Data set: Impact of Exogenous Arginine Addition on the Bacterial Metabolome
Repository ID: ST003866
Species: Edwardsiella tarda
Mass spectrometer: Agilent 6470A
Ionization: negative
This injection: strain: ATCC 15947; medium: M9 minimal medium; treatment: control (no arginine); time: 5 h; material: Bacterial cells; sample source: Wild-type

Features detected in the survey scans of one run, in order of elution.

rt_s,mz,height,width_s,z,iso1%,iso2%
97,136.8904,1.2e6,35,-,-,-
97,304.9471,1.0e6,10,-,-,-
97,378.7778,7.7e5,30,-,-,-
97,129.9350,5.5e5,19,-,-,-
98,132.9222,2.8e6,217,-,-,-
98,145.9224,7.9e5,25,-,-,-
99,174.9253,7.8e5,13,-,-,-
99,100.9323,2.4e6,156,-,-,-
99,118.9313,5.8e5,5,-,-,-
100,261.8507,4.3e6,115,-,-,-
100,134.8934,3.7e6,33,-,-,-
100,165.8933,9.8e5,27,-,-,-
100,116.9047,8.4e5,10,-,-,-
101,183.9122,1.1e6,233,-,-,-
101,113.9250,6.2e5,29,-,-,-
104,285.9083,4.9e6,236,-,-,-
104,257.9131,2.0e6,231,-,-,-
104,116.9198,1.5e6,15,-,-,-
104,112.9618,1.1e6,2,-,-,-
104,239.9024,3.7e6,234,-,-,-
104,356.8301,1.4e6,103,-,-,-
106,255.8606,7.9e5,9,-,-,-
107,213.9180,1.5e6,8,-,-,-
107,210.8832,1.0e6,8,-,-,-
107,265.8895,9.8e5,8,-,-,-
107,212.8811,6.5e5,8,-,-,-
107,226.9778,2.4e6,5,-,-,-
107,241.9129,2.0e6,9,-,-,-
107,212.9100,1.8e6,7,-,-,-
107,283.8555,1.8e6,8,-,-,-
107,231.8841,1.4e6,9,-,-,-
107,285.8525,1.1e6,9,-,-,-
107,309.9006,1.1e6,4,-,-,-
107,197.9623,9.4e5,6,-,-,-
107,293.8843,7.9e5,8,-,-,-
107,112.6260,7.9e5,3,-,-,-
107,113.3448,7.8e5,3,-,-,-
107,158.9898,7.0e5,8,-,-,-
107,241.8819,6.7e5,65,-,-,-
107,259.8555,5.8e5,57,-,-,-
107,154.9729,5.5e5,21,-,-,-
107,273.8268,9.4e5,12,-,-,-
107,257.8566,7.9e5,12,-,-,-
107,116.9036,7.3e5,5,-,-,-
107,371.9004,6.4e5,202,-,-,-
108,275.8236,8.2e5,13,-,-,-
114,197.8071,3.4e6,25,-,-,-
114,195.8100,2.6e6,26,-,-,-
115,199.8041,1.7e6,24,-,-,-
117,223.9173,4.9e5,6,-,-,-
118,233.9462,3.2e6,6,1,4,-
118,157.0105,2.6e6,6,-,-,-
118,188.9483,9.9e5,6,-,-,-
118,218.9815,7.6e5,6,-,-,-
118,283.9288,6.5e5,7,-,-,-
118,146.9818,5.0e5,6,-,-,-
119,116.9051,6.0e5,12,-,-,-
120,135.0300,7.9e5,6,-,-,-
132,265.0480,2.2e6,8,1,11,-
133,128.0341,4.0e6,9,1,6,-
135,116.9514,6.6e5,5,-,-,-
141,344.0396,5.2e5,10,-,-,-
144,115.0024,1.1e6,9,-,-,-
145,116.9199,1.4e6,10,-,-,-
149,116.9052,5.3e5,6,-,-,-
151,116.9199,1.4e6,7,-,-,-
151,116.9034,5.7e5,3,-,-,-
163,198.9355,9.3e5,197,-,-,-
170,116.9503,6.0e5,10,-,-,-
197,116.9039,5.2e5,8,-,-,-
198,116.9198,1.3e6,7,-,-,-
198,116.9512,5.3e5,5,-,-,-
206,282.0839,5.9e5,11,-,-,-
209,116.9508,5.2e5,3,-,-,-
209,141.0181,6.5e5,75,-,-,-
210,116.9044,5.2e5,9,-,-,-
213,116.9247,9.5e5,3,-,-,-
219,116.9033,4.8e5,6,-,-,-
221,261.8919,5.9e5,16,-,-,-
234,141.0181,6.8e5,49,-,-,-
234,105.0181,3.6e6,105,-,-,-
236,208.9338,5.4e5,71,-,-,-
238,116.9504,4.8e5,6,-,-,-
241,135.0286,9.7e5,62,-,-,-
252,153.8674,9.1e5,181,-,-,-
252,259.8157,5.5e5,150,-,-,-
253,116.9502,4.8e5,6,-,-,-
255,255.8218,1.6e6,158,-,-,-
257,257.8188,1.5e6,158,-,-,-
257,116.9039,4.9e5,12,-,-,-
263,155.8643,5.5e5,178,-,-,-
269,141.0181,6.5e5,20,-,-,-
280,116.9295,2.1e6,16,-,-,-
281,116.9198,1.4e6,35,-,-,-
284,116.9198,1.5e6,9,-,-,-
285,141.0181,5.5e5,15,-,-,-
286,146.9648,6.2e5,51,-,-,-
288,221.9462,3.4e6,25,1,4,-
288,102.9555,1.6e6,157,-,-,-
288,104.9526,6.5e5,69,-,-,-
288,129.9745,6.3e5,13,-,-,-
288,718.2811,5.9e5,6,1,37,-
288,242.9429,1.7e6,38,-,-,-
288,248.9600,1.1e6,21,-,-,-
288,673.6325,7.1e5,5,2,80,-
289,560.1446,2.7e6,6,2,40,-
289,571.1344,4.9e5,5,-,-,-
290,736.7042,1.6e6,5,2,59,-
290,817.7310,1.4e6,5,2,82,-
290,438.5649,9.0e5,5,2,41,-
290,458.0766,7.5e5,5,2,39,-
290,484.5957,6.2e5,4,2,37,-
290,426.5597,5.9e5,4,-,-,-
290,628.5942,5.9e5,4,2,55,-
290,438.0733,5.7e5,4,-,-,-
290,450.0792,2.0e6,4,2,39,-
290,461.5932,1.9e6,4,2,42,-
290,655.6768,6.8e5,4,2,49,-
291,595.6630,1.5e6,5,2,49,-
291,1010.2701,7.5e5,5,2,79,-
291,501.5873,6.5e5,4,-,-,-
291,678.1201,5.6e5,6,2,62,-
291,1091.2937,5.1e5,12,2,75,-
291,1191.8450,2.6e6,4,2,113,-
291,929.2421,1.1e6,6,2,62,-
291,1272.8717,9.7e5,4,2,125,-
291,620.5967,7.9e5,4,2,59,-
291,1202.8364,5.2e5,4,2,94,-
292,1110.8185,4.5e6,4,2,101,-
292,1161.3596,2.5e6,4,2,108,-
292,1222.3303,1.7e6,5,2,93,-
292,1141.3032,1.6e6,5,2,93,-
292,959.7563,1.5e6,5,2,81,-
292,1303.3571,1.1e6,6,2,99,-
292,516.1574,1.1e6,5,1,24,-
292,1040.7839,1.1e6,4,2,89,-
292,1121.8102,8.8e5,4,2,78,-
292,1384.3840,5.6e5,6,2,105,-
293,782.6821,1.5e6,5,2,88,-
293,1033.3001,5.6e5,5,2,90,-
293,863.7092,5.4e5,5,2,78,-
293,767.2172,2.8e6,5,2,60,-
293,785.2059,1.7e6,5,2,58,-
293,952.2731,1.1e6,4,2,74,-
293,824.2141,5.4e5,5,2,62,-
293,866.2323,5.0e5,5,2,91,-
294,790.2199,5.0e6,5,2,67,-
294,871.2466,2.2e6,5,2,68,-
294,979.2502,2.0e6,5,2,68,-
294,878.7297,1.6e6,6,2,79,-
294,707.1953,1.6e6,5,2,63,-
294,1060.2772,1.5e6,5,2,73,-
294,797.7026,9.7e5,5,2,106,-
294,1322.8794,9.4e5,4,1,62,-
294,189.0566,7.4e5,5,-,-,-
294,848.2486,5.9e5,5,2,92,-
294,709.1933,3.5e6,5,2,60,-
294,732.2603,3.2e6,4,1,39,10
294,686.1900,1.4e6,5,2,60,-
294,1241.8538,1.4e6,5,2,105,-
294,626.1688,1.2e6,5,2,55,-
294,704.1790,9.7e5,5,2,70,-
294,701.6552,8.8e5,5,2,75,-
294,1323.3812,7.2e5,5,2,81,-
294,1432.4336,5.1e5,3,2,100,-
295,394.1248,3.0e6,4,1,20,-
295,1160.8269,2.4e6,5,2,89,-
295,1130.3411,2.0e6,4,2,109,-
295,1211.8691,1.2e6,4,-,-,-
295,490.1936,1.1e6,5,1,31,-
295,1373.3893,9.3e5,5,1,73,31
295,707.2639,6.5e5,5,-,-,-
295,1212.3690,5.6e5,3,-,-,-
296,1049.3151,3.1e6,5,2,98,-
296,662.2430,2.9e6,4,1,33,-
296,1079.8005,2.6e6,4,2,70,-
296,1027.3014,1.0e6,4,1,46,-
296,641.2190,1.4e6,6,1,29,-
296,865.2488,6.5e5,3,-,-,-
296,141.0182,5.4e5,38,-,-,-
297,887.2616,5.0e6,4,2,78,-
297,545.1499,4.7e6,5,1,24,5
297,968.2880,4.6e6,4,2,82,-
297,998.7741,1.9e6,5,2,72,-
297,817.2256,1.4e6,4,2,72,-
297,477.1719,1.4e6,4,-,-,-
297,567.1315,9.6e5,4,1,22,-
297,898.2524,9.4e5,4,2,65,-
297,185.0057,5.7e5,18,-,-,-
297,917.7477,1.6e6,4,-,-,-
297,433.5679,1.1e6,5,2,35,-
298,725.2078,3.5e6,5,2,68,-
298,1203.4263,3.2e6,4,2,112,-
298,736.1987,8.5e5,4,2,79,-
299,669.2143,1.0e6,5,1,39,-
299,713.2048,5.5e5,4,1,39,-
299,567.1524,4.3e6,5,2,52,-
299,752.2269,2.3e6,3,1,33,-
299,134.8817,1.9e6,5,-,-,-
299,522.5981,1.7e6,5,-,-,-
299,134.8268,1.6e6,2,-,-,-
299,495.1002,9.7e5,5,2,34,-
299,652.2111,9.2e5,5,1,42,-
299,132.5493,8.2e5,5,-,-,-
299,132.4936,8.0e5,5,-,-,-
299,578.1439,5.3e5,4,-,-,-
299,132.6050,5.3e5,4,-,-,-
299,774.2098,4.9e5,3,-,-,-
300,601.2007,1.8e6,5,1,30,-
300,535.0837,9.8e5,12,-,-,-
300,686.1416,2.1e6,6,1,29,-
300,1264.9022,1.1e6,5,1,24,-
300,1251.8805,6.1e5,5,-,-,-
301,303.4848,4.4e6,5,-,-,-
301,1215.0197,1.8e6,3,-,-,-
301,303.7349,1.4e6,5,-,-,-
301,303.3708,1.3e6,5,-,-,-
301,303.4959,1.3e6,5,-,-,-
301,1233.9128,1.3e6,6,-,-,-
301,758.2386,1.1e6,5,1,32,-
301,1215.0778,9.1e5,4,-,-,-
301,1475.5278,8.2e5,4,2,93,-
301,1265.3941,6.4e5,5,1,106,-
301,1219.1837,5.4e5,4,2,140,-
301,303.7464,5.3e5,5,-,-,-
301,1262.3974,5.0e5,5,-,-,-
301,1262.9259,4.8e5,5,-,-,-
302,303.3594,4.0e6,5,-,-,-
302,303.6099,2.7e6,5,-,-,-
302,1263.4014,1.9e6,5,2,119,-
302,1213.6896,1.7e6,5,2,172,-
302,1213.1331,1.4e6,4,-,-,-
302,1213.2289,9.4e5,4,-,-,-
302,815.9522,9.1e5,7,1,51,-
302,1243.9122,8.1e5,6,1,52,-
302,136.2155,5.4e5,5,-,-,-
302,303.8599,5.1e5,5,-,-,-
302,1232.4106,3.7e6,6,2,105,-
302,136.0485,1.5e6,6,-,-,-
302,136.1599,1.2e6,6,-,-,-
302,590.7709,8.6e5,5,2,56,-
302,303.6213,7.9e5,5,-,-,-
302,1219.9288,7.5e5,4,-,-,-
302,1250.8749,5.1e5,5,2,151,-
303,1239.8896,2.0e6,5,2,145,-
303,136.1042,1.8e6,6,-,-,-
303,1214.5810,1.6e6,5,-,-,-
303,1234.4110,9.1e5,4,-,-,-
303,1205.4454,7.1e5,4,-,-,-
303,1252.3891,6.0e5,3,-,-,-
303,1266.8979,5.7e5,5,2,81,-
303,869.4513,5.4e5,4,-,-,-
303,547.0622,5.2e5,6,2,38,-
303,126.9036,4.9e5,6,-,-,-
303,1496.0471,2.7e6,4,2,119,-
303,1227.4375,1.5e6,5,1,50,25
303,1269.4113,1.1e6,6,2,103,-
303,1227.9330,9.2e5,4,2,82,-
303,1243.4025,8.1e5,6,1,73,-
303,1242.9225,5.0e5,5,-,-,-
304,816.2846,1.2e6,7,3,91,-
304,997.0275,7.9e5,4,3,151,-
304,540.5970,5.4e5,7,2,59,-
304,430.0865,4.9e5,7,2,37,-
305,920.3756,3.5e6,4,1,48,16
305,920.8758,9.8e5,4,2,173,-
305,382.5497,6.4e5,13,-,-,-
305,698.7743,8.8e5,4,2,61,-
306,354.1050,2.5e6,6,1,14,-
306,726.2133,1.3e6,6,1,34,-
307,220.1006,2.6e6,4,1,10,-
307,551.1628,2.1e6,5,1,27,-
307,1018.3585,1.4e6,4,3,110,-
307,616.1745,2.0e6,4,1,27,-
308,131.0337,1.7e6,5,-,-,-
308,153.0183,7.3e5,4,-,-,-
308,144.9906,2.3e6,55,-,-,-
309,392.1129,5.1e5,4,-,-,-
310,164.9262,1.0e6,30,-,-,-
310,669.3696,9.7e5,4,2,68,-
310,493.2411,6.8e5,4,2,45,-
310,112.9892,5.6e5,13,-,-,-
310,750.1352,2.8e6,5,1,32,10
310,505.1087,1.9e6,5,1,15,-
311,677.2529,1.1e6,4,1,29,-
311,1213.7787,6.0e5,6,-,-,-
311,1214.1061,5.7e5,5,-,-,-
311,818.1226,5.1e5,5,1,32,-
311,112.9622,5.0e5,9,-,-,-
311,487.6788,4.9e5,3,2,43,-
311,784.1513,3.6e6,5,1,32,8
311,464.2776,2.5e6,18,1,25,-
311,281.0251,1.5e6,5,-,-,-
311,806.1330,5.9e5,4,-,-,-
311,843.4352,5.1e5,4,1,46,-
312,635.2800,3.5e6,4,2,69,-
312,474.1724,1.1e6,4,1,22,-
312,716.3234,1.0e6,4,1,36,-
312,781.0651,8.9e5,14,1,27,-
312,646.2707,5.7e5,4,2,63,-
313,187.0603,5.6e5,6,-,-,-
314,161.0446,3.9e6,6,1,6,-
314,229.0324,2.0e6,6,-,-,-
314,140.9849,1.0e6,71,-,-,-
314,104.9526,7.6e5,40,-,-,-
314,157.0104,6.4e5,27,-,-,-
314,129.9745,6.4e5,43,-,-,-
315,411.1267,6.5e5,4,-,-,-
315,636.8086,6.1e5,4,2,61,-
316,151.0390,1.0e6,4,-,-,-
316,1284.1157,7.9e5,4,2,132,-
316,415.5344,3.7e6,5,2,30,-
316,854.0601,5.3e5,5,-,-,-
317,861.0317,1.5e6,14,1,32,-
317,832.0779,1.4e6,5,1,25,-
317,176.0377,1.2e6,4,-,-,-
317,850.0895,8.8e5,5,-,-,-
317,804.3549,8.6e5,4,1,41,-
317,624.7795,8.2e5,4,2,52,-
317,368.1207,7.0e5,4,-,-,-
317,585.3183,6.4e5,4,2,49,-
317,737.0970,5.6e5,5,2,62,-
317,614.3159,5.6e5,4,-,-,-
318,249.0376,1.7e6,4,-,-,-
318,167.0314,1.6e6,4,-,-,-
318,598.1609,8.2e5,5,2,51,-
318,135.0439,5.9e5,9,-,-,-
318,906.9107,5.6e5,5,2,91,-
318,197.0420,5.2e5,9,-,-,-
318,413.5838,4.9e5,4,-,-,-
318,203.0818,1.0e6,4,-,-,-
318,271.0698,6.4e5,4,-,-,-
318,957.4419,5.7e5,5,2,100,-
318,213.0372,4.9e5,4,-,-,-
319,176.9970,2.5e6,29,-,-,-
319,487.1152,1.9e6,5,1,18,-
319,572.5696,1.5e6,5,2,36,-
319,687.3691,1.2e6,4,1,31,-
319,143.0338,1.1e6,8,-,-,-
319,751.5740,8.1e5,5,2,53,-
319,617.3309,4.9e5,4,-,-,-
319,570.3255,1.7e6,4,1,30,-
319,455.0973,7.7e5,6,-,-,-
319,403.1618,6.2e5,4,-,-,-
319,453.0815,5.8e5,7,-,-,-
320,357.0888,1.6e6,4,-,-,-
320,306.0745,1.2e6,5,-,-,-
320,452.0105,7.1e5,4,-,-,-
320,498.0160,6.7e5,4,-,-,-
320,535.0745,6.1e5,4,-,-,-
320,557.0565,5.8e5,4,-,-,-
320,747.4065,5.3e5,4,-,-,-
320,489.0687,5.2e5,4,-,-,-
321,421.2357,1.2e6,24,1,23,-
321,457.0578,9.6e5,4,-,-,-
321,222.9828,8.6e5,41,-,-,-
321,379.0705,8.2e5,4,-,-,-
321,238.9995,8.2e5,5,-,-,-
321,479.2144,6.0e5,5,-,-,-
321,544.0220,5.2e5,4,-,-,-
321,650.3165,5.1e5,4,-,-,-
321,721.2785,1.3e6,4,1,32,-
321,716.4001,1.3e6,4,1,44,-
321,587.0465,8.1e5,5,2,45,-
321,661.4048,6.7e5,4,-,-,-
321,425.1428,6.6e5,5,-,-,-
321,609.2527,4.9e5,2,-,-,-
322,483.6190,2.0e6,4,2,39,-
322,626.2471,1.3e6,4,1,38,-
322,1047.5563,1.0e6,4,2,129,-
322,436.2546,8.6e5,24,-,-,-
322,207.0294,8.4e5,4,-,-,-
322,528.2309,7.3e5,4,-,-,-
322,651.8214,7.1e5,4,2,57,-
322,471.1485,5.3e5,3,-,-,-
322,826.4081,4.9e5,3,-,-,-
322,134.0460,3.0e6,5,-,-,-
322,655.3788,1.2e6,4,1,34,-
322,109.0283,4.9e5,6,-,-,-
323,182.0450,1.8e6,4,-,-,-
323,770.3340,9.3e5,5,1,43,-
323,250.0329,9.0e5,4,-,-,-
323,166.9952,8.1e5,16,-,-,-
323,623.2682,7.5e5,4,-,-,-
323,112.9617,5.6e5,12,-,-,-
324,302.9840,2.5e6,6,1,21,-
324,495.6246,2.5e6,6,2,45,-
324,1012.0376,2.2e6,4,2,110,-
324,117.0544,1.2e6,5,-,-,-
324,735.3528,1.1e6,5,2,80,-
324,427.1829,1.1e6,4,-,-,-
324,134.8934,8.4e5,47,-,-,-
324,199.0018,7.7e5,33,-,-,-
324,754.8982,6.8e5,4,2,85,-
324,201.0760,6.2e5,6,-,-,-
324,362.9518,5.9e5,6,-,-,-
324,126.9999,5.1e5,62,-,-,-
324,284.9733,5.0e5,4,-,-,-
324,209.0035,4.4e6,25,-,-,-
324,162.9814,3.8e6,18,-,-,-
